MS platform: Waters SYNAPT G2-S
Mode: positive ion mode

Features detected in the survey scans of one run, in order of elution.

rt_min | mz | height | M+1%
0.24 | 214.9211 | 5.2e2 | -
0.57 | 230.8899 | 4.7e2 | -
0.71 | 156.0774 | 2.3e3 | -
0.77 | 148.0046 | 1.6e3 | -
0.85 | 207.9857 | 1.4e2 | -
0.90 | 123.0556 | 2.5e3 | -
0.90 | 173.0793 | 2.3e3 | -
0.90 | 145.0502 | 2.2e3 | -
0.90 | 154.0502 | 1.1e3 | -
0.90 | 254.9952 | 4.1e2 | -
0.90 | 229.9877 | 1.8e2 | -
0.98 | 113.9401 | 2.4e3 | -
0.98 | 154.9669 | 1.9e3 | -
0.98 | 131.9301 | 1.9e3 | -
0.98 | 197.9619 | 1.8e3 | -
0.98 | 173.9614 | 1.6e3 | -
0.98 | 128.9865 | 1.1e3 | -
0.98 | 133.9288 | 1.1e3 | -
0.98 | 158.9966 | 1.1e3 | -
0.98 | 167.9745 | 9.4e2 | -
0.98 | 139.9556 | 9.1e2 | -
0.98 | 148.9331 | 8.3e2 | -
0.98 | 169.9664 | 7.3e2 | -
0.98 | 143.9509 | 7.0e2 | -
0.98 | 265.0227 | 6.5e2 | -
0.98 | 186.9698 | 5.9e2 | -
0.98 | 144.9584 | 5.5e2 | -
0.98 | 126.9478 | 5.3e2 | -
0.98 | 114.9475 | 4.9e2 | -
0.98 | 155.9726 | 4.9e2 | -
0.98 | 115.9560 | 4.8e2 | -
0.98 | 205.0031 | 4.7e2 | -
0.98 | 187.1268 | 4.6e2 | -
0.98 | 107.9068 | 4.0e2 | -
0.98 | 180.9810 | 3.2e2 | -
0.98 | 135.9259 | 2.6e2 | -
1.04 | 167.9173 | 2.2e3 | -
1.04 | 208.9441 | 2.2e3 | -
1.04 | 112.9561 | 1.6e3 | -
1.04 | 130.9668 | 1.4e3 | -
